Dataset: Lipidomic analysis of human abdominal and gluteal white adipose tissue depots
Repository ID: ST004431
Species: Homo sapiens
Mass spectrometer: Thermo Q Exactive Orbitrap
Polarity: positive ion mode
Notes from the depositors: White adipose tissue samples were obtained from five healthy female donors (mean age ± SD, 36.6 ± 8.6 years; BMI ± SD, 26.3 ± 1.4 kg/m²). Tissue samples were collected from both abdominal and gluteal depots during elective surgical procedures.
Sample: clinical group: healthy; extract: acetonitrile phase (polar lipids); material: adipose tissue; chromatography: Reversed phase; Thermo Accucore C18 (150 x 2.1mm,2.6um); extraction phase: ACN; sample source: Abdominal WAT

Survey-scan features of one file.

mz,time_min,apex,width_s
372.137,9.61,1.1e5,371
278.894,9.61,5.7e4,11
670.458,9.65,1.2e5,13
675.415,9.65,1.1e5,22
521.658,9.65,8.7e4,80
692.836,9.65,7.5e4,11
385.873,9.65,7.3e4,14
478.845,9.65,6.2e4,14
446.889,9.65,5.7e4,14
752.559,9.70,2.2e5,11
267.172,9.70,9.8e4,374
854.489,9.74,3.1e5,13
257.137,9.74,8.9e4,24
259.191,9.74,7.0e4,54
260.158,9.74,6.2e4,27
811.593,9.79,3.7e5,16
782.510,9.79,3.4e5,11
796.506,9.79,2.7e5,11
739.597,9.79,2.5e5,14
898.554,9.79,1.7e5,16
828.616,9.79,1.6e5,11
603.536,9.79,1.6e5,16
922.480,9.79,1.6e5,35
940.527,9.79,1.5e5,11
376.270,9.79,8.2e4,67
268.199,9.79,8.0e4,251
314.278,9.79,6.4e4,197
510.489,9.83,4.1e5,11
861.532,9.83,3.9e5,14
744.495,9.83,3.7e5,14
779.543,9.83,3.5e5,11
783.514,9.83,3.5e5,11
889.529,9.83,3.2e5,11
704.528,9.83,2.1e5,14
492.478,9.83,2.1e5,11
929.520,9.83,1.9e5,14
813.499,9.83,1.5e5,16
296.231,9.83,1.1e5,24
851.505,9.83,1.1e5,22
281.175,9.83,9.4e4,382
644.495,9.83,7.3e4,248
906.607,9.88,3.2e5,13
532.471,9.88,3.1e5,11
269.248,9.88,9.4e4,134
370.296,9.88,8.1e4,248
261.093,9.88,7.8e4,65
257.100,9.88,7.5e4,41
385.347,9.92,4.7e5,11
876.802,9.92,9.4e4,164
613.561,9.92,8.4e4,168
571.932,9.92,7.7e4,33
373.296,9.92,7.3e4,237
816.593,9.97,3.6e5,11
751.573,9.97,3.6e5,19
754.576,9.97,2.5e5,22
505.864,9.97,8.3e4,43
753.054,10.01,3.2e5,14
768.047,10.01,2.9e5,11
813.561,10.01,2.1e5,8
891.547,10.01,1.8e5,19
933.517,10.01,1.2e5,13
516.392,10.01,1.1e5,241
674.412,10.01,1.0e5,185
273.185,10.01,9.9e4,219
252.189,10.01,9.6e4,296
878.817,10.01,9.4e4,14
836.734,10.01,7.9e4,22
342.374,10.01,7.7e4,243
838.559,10.06,4.7e5,11
984.514,10.06,3.2e5,16
864.516,10.06,3.0e5,11
878.521,10.06,2.4e5,16
900.504,10.06,2.3e5,19
792.551,10.06,2.2e5,30
1052.501,10.06,1.9e5,13
906.499,10.06,1.8e5,13
923.488,10.06,1.4e5,13
287.149,10.06,9.1e4,30
865.769,10.06,9.1e4,49
270.215,10.06,9.0e4,468
328.321,10.06,7.5e4,19
690.508,10.10,4.8e5,14
758.683,10.10,3.5e5,13
522.598,10.10,3.4e5,27
784.487,10.10,3.0e5,14
858.522,10.10,2.7e5,14
432.281,10.10,1.1e5,417
265.217,10.10,8.8e4,259
425.365,10.10,8.3e4,27
311.258,10.10,7.3e4,33
448.351,10.10,6.9e4,22
998.289,10.15,4.1e5,11
776.543,10.15,2.6e5,16
848.771,10.15,1.2e5,121
306.852,10.15,1.0e5,33
681.494,10.15,9.3e4,38
819.609,10.19,2.4e5,24
798.588,10.19,9.5e4,11
298.246,10.19,8.3e4,412
544.422,10.19,8.1e4,11
422.882,10.19,8.0e4,11
519.439,10.24,3.2e5,32
514.484,10.24,1.0e5,35
497.457,10.24,1.0e5,43
736.531,10.24,9.7e4,16
400.182,10.24,9.2e4,41
385.179,10.24,8.4e4,51
358.854,10.24,7.6e4,30
764.521,10.28,2.8e5,11
730.575,10.28,2.2e5,14
552.198,10.28,8.0e4,46
542.515,10.28,7.9e4,11
429.261,10.28,7.8e4,33
370.295,10.28,7.1e4,27
832.583,10.33,4.7e5,19
760.488,10.33,2.3e5,11
584.381,10.33,8.3e4,16
414.183,10.33,7.9e4,30
270.279,10.33,7.9e4,33
322.186,10.33,7.2e4,24
340.394,10.33,6.5e4,30
738.506,10.37,4.7e5,11
770.511,10.37,3.6e5,11
531.487,10.37,3.0e5,11
791.081,10.37,2.7e5,11
778.573,10.37,2.4e5,16
784.661,10.37,2.3e5,24
513.420,10.37,6.2e4,41
818.606,10.42,4.5e5,27
860.571,10.42,3.6e5,11
776.099,10.42,3.1e5,11
911.571,10.42,2.6e5,16
856.544,10.42,2.6e5,14
751.603,10.42,2.3e5,14
833.551,10.42,2.0e5,14
862.557,10.42,1.2e5,11
822.600,10.42,1.1e5,27
432.333,10.42,9.1e4,270
333.300,10.42,7.8e4,22
738.542,10.46,4.8e5,16
712.527,10.46,3.4e5,14
294.241,10.46,9.7e4,89
273.262,10.51,1.0e5,428
424.898,10.51,1.0e5,49
504.859,10.51,8.9e4,30
890.780,10.51,6.6e4,27
473.400,10.56,4.6e5,16
739.575,10.56,1.6e5,13
511.356,10.56,1.5e5,11
642.532,10.56,9.4e4,33
531.442,10.56,8.9e4,30
317.886,10.56,7.9e4,41
780.634,10.60,4.7e5,19
556.531,10.60,1.2e5,35
624.849,10.60,9.9e4,27
369.888,10.60,8.8e4,27
533.455,10.65,4.7e5,19
820.622,10.65,2.9e5,22
511.473,10.65,1.8e5,46
528.500,10.65,1.5e5,49
515.892,10.65,1.2e5,46
336.129,10.65,9.6e4,33
670.562,10.65,9.5e4,111
647.487,10.65,7.7e4,14
561.450,10.69,2.3e5,11
762.544,10.69,1.4e5,11
376.307,10.69,1.4e5,489
638.610,10.69,1.3e5,16
858.560,10.69,1.2e5,30
469.394,10.69,8.7e4,62
319.285,10.69,7.5e4,51
600.521,10.73,4.9e5,27
794.509,10.73,4.5e5,16
593.419,10.73,4.5e5,19
832.544,10.73,3.6e5,13
383.316,10.73,1.7e5,16
576.497,10.73,1.4e5,11
900.532,10.73,1.3e5,11
862.493,10.73,1.2e5,19
892.795,10.73,9.1e4,70
261.112,10.73,7.9e4,313
836.481,10.78,4.6e5,11
745.493,10.78,4.6e5,11
794.569,10.78,4.0e5,22
1075.713,10.78,3.8e5,11
607.392,10.78,3.7e5,13
753.425,10.78,3.2e5,13
668.620,10.78,3.0e5,13
605.551,10.78,2.8e5,19
904.467,10.78,2.4e5,11
793.566,10.78,2.4e5,13
1045.652,10.78,2.3e5,13
781.982,10.78,1.2e5,54
304.155,10.78,9.0e4,68
342.373,10.78,8.8e4,70
370.129,10.78,8.4e4,191
856.506,10.82,3.4e5,13
344.229,10.82,1.3e5,452
483.342,10.82,8.8e4,19
298.246,10.82,7.7e4,30
856.584,10.87,1.3e5,16
504.860,10.87,7.1e4,11
534.458,10.91,1.7e5,38
547.473,10.91,1.6e5,16
311.257,10.91,7.9e4,30
587.466,10.96,2.2e5,13
582.511,10.96,1.8e5,11
270.978,10.96,1.2e5,78
272.945,10.96,9.1e4,57
422.883,10.96,8.0e4,16
628.499,10.96,6.5e4,16
608.526,11.00,1.6e5,19
613.481,11.00,1.4e5,11
372.136,11.00,8.2e4,16
812.479,11.05,3.1e5,11
408.231,11.05,1.0e5,22
432.282,11.05,7.9e4,1037
730.539,11.09,1.7e5,11
659.287,11.09,1.5e5,65
550.218,11.14,4.7e5,14
598.505,11.14,1.8e5,19
802.573,11.14,1.4e5,30
265.180,11.14,1.3e5,474
377.327,11.14,8.4e4,38
270.279,11.14,6.7e4,16
986.529,11.18,3.2e5,16
634.542,11.18,3.2e5,16
880.537,11.18,2.4e5,16
902.518,11.18,2.1e5,16
908.517,11.18,1.8e5,16
816.563,11.18,1.7e5,32
783.637,11.18,1.7e5,32
820.580,11.18,1.4e5,11
804.552,11.18,1.1e5,19
836.733,11.18,8.1e4,16
704.558,11.23,3.6e5,14
848.558,11.23,3.0e5,14
797.082,11.23,2.6e5,11
639.497,11.23,2.0e5,19
1054.520,11.23,1.7e5,11
935.528,11.23,1.6e5,16
925.503,11.23,1.2e5,11
753.563,11.27,4.5e5,16
772.522,11.27,4.3e5,14
824.537,11.27,3.9e5,11
858.600,11.27,2.0e5,24
373.296,11.27,7.1e4,181
586.503,11.32,1.2e5,11
285.243,11.32,9.6e4,75
388.343,11.32,8.4e4,75
404.301,11.32,8.1e4,27
770.510,11.36,3.9e5,13
754.592,11.36,3.7e5,16
821.579,11.36,1.5e5,19
290.867,11.36,9.2e4,11
363.228,11.36,9.1e4,35
766.536,11.41,4.8e5,13
804.582,11.41,1.1e5,11
312.254,11.41,1.1e5,1058
565.388,11.41,8.3e4,35
782.604,11.45,4.4e5,19
613.481,11.45,1.7e5,11
294.241,11.45,1.1e5,89
439.316,11.45,1.0e5,374
279.180,11.45,8.2e4,19
762.503,11.50,3.4e5,13
866.540,11.50,3.4e5,16
818.606,11.50,3.2e5,21
786.699,11.50,2.9e5,19
809.651,11.50,2.5e5,27
706.574,11.50,2.3e5,16
779.607,11.50,2.0e5,13
688.527,11.50,1.9e5,16
522.386,11.50,1.5e5,113
928.534,11.50,1.2e5,11
906.552,11.50,1.2e5,11
577.519,11.50,9.4e4,11
365.278,11.54,2.4e5,54
798.091,11.54,2.2e5,11
1012.543,11.54,1.6e5,16
682.365,11.54,1.2e5,127
659.481,11.54,1.2e5,24
655.337,11.54,1.1e5,297
370.296,11.54,8.4e4,40
363.294,11.54,8.3e4,294
550.630,11.59,1.7e5,27
488.359,11.59,9.4e4,1289
371.328,11.59,9.4e4,140
686.559,11.63,1.7e5,19
408.231,11.63,1.0e5,248
839.632,11.63,9.4e4,13
389.255,11.68,1.0e5,167
333.300,11.68,6.9e4,13
774.546,11.72,2.9e5,19
796.526,11.72,1.5e5,13
390.322,11.72,1.0e5,350
414.184,11.72,9.6e4,509
490.870,11.72,8.5e4,29
651.868,11.72,7.7e4,29
490.427,11.72,7.4e4,24
513.420,11.72,6.6e4,40
591.461,11.77,1.5e5,11
553.392,11.77,9.2e4,56
349.061,11.77,8.2e4,27
370.129,11.77,7.7e4,29
628.500,11.77,6.7e4,27
856.508,11.81,2.2e5,11
400.182,11.81,8.0e4,240
772.544,11.86,1.7e5,53
575.492,11.90,3.1e5,11
816.589,11.90,2.8e5,13
820.624,11.90,2.7e5,24
834.560,11.90,1.8e5,16
637.469,11.90,1.4e5,267
568.579,11.90,1.3e5,11
692.835,11.90,9.6e4,27
362.291,11.90,7.5e4,533
505.391,11.90,7.3e4,124
551.504,11.90,6.9e4,19
282.280,11.90,6.8e4,11
797.656,11.94,1.1e5,32
446.889,11.94,7.2e4,27
385.874,11.94,6.0e4,24
733.623,11.99,3.7e5,16
824.618,11.99,1.4e5,13
781.983,11.99,1.0e5,264
424.898,11.99,9.5e4,414
279.181,11.99,8.7e4,13
426.842,11.99,8.3e4,27
478.845,11.99,7.7e4,27
479.263,11.99,7.0e4,11
337.236,11.99,6.2e4,29
391.108,11.99,5.9e4,11
794.571,12.03,2.5e5,11
290.867,12.03,1.2e5,339
306.852,12.03,9.7e4,165
356.910,12.03,9.3e4,272
637.970,12.03,7.1e4,13
572.848,12.03,6.4e4,11
670.564,12.08,1.6e5,54
818.595,12.12,3.2e5,19
792.553,12.12,2.4e5,14
457.274,12.12,7.1e4,146
696.580,12.17,9.8e4,94
864.511,12.21,4.0e5,14
584.526,12.21,3.2e5,19
744.172,12.21,3.0e5,14
800.560,12.21,2.4e5,11
932.499,12.21,2.2e5,11
814.497,12.21,2.1e5,11
613.562,12.21,6.8e4,75
822.636,12.26,1.2e5,56
701.534,12.26,1.2e5,14
464.375,12.26,1.1e5,200
696.652,12.26,1.0e5,13
799.635,12.26,7.4e4,11
363.228,12.26,7.0e4,33
527.405,12.26,6.8e4,16
257.190,12.26,6.6e4,33
261.093,12.26,6.5e4,59
890.783,12.30,7.3e4,27
270.280,12.30,6.4e4,25
641.513,12.35,4.4e5,13
676.526,12.35,1.3e5,19
700.575,12.35,1.0e5,43
257.100,12.35,6.3e4,35
504.861,12.39,1.0e5,376
385.874,12.39,6.1e4,16
298.246,12.39,6.1e4,35
732.591,12.44,1.5e5,22
770.853,12.44,6.9e4,16
340.394,12.44,5.9e4,43
796.586,12.48,3.1e5,19
626.537,12.48,2.8e5,30
631.493,12.48,2.3e5,16
587.544,12.48,7.9e4,19
572.848,12.48,7.1e4,11
605.477,12.53,4.5e5,14
840.511,12.53,3.2e5,11
601.524,12.53,2.1e5,35
774.630,12.53,2.0e5,22
908.499,12.53,1.5e5,11
621.451,12.53,1.2e5,19
372.137,12.53,9.9e4,248
782.487,12.53,7.9e4,195
374.064,12.53,6.2e4,27
432.333,12.53,6.2e4,27
716.560,12.57,4.5e5,19
939.764,12.57,3.2e5,14
934.810,12.57,1.8e5,14
372.067,12.57,6.1e4,30
833.652,12.62,3.3e5,22
549.920,12.62,5.7e4,19
913.747,12.66,1.6e5,11
968.711,12.66,1.6e5,13
521.658,12.66,1.2e5,319
908.791,12.66,1.2e5,13
527.405,12.66,7.2e4,92
946.576,12.71,1.9e5,16
826.574,12.71,1.6e5,13
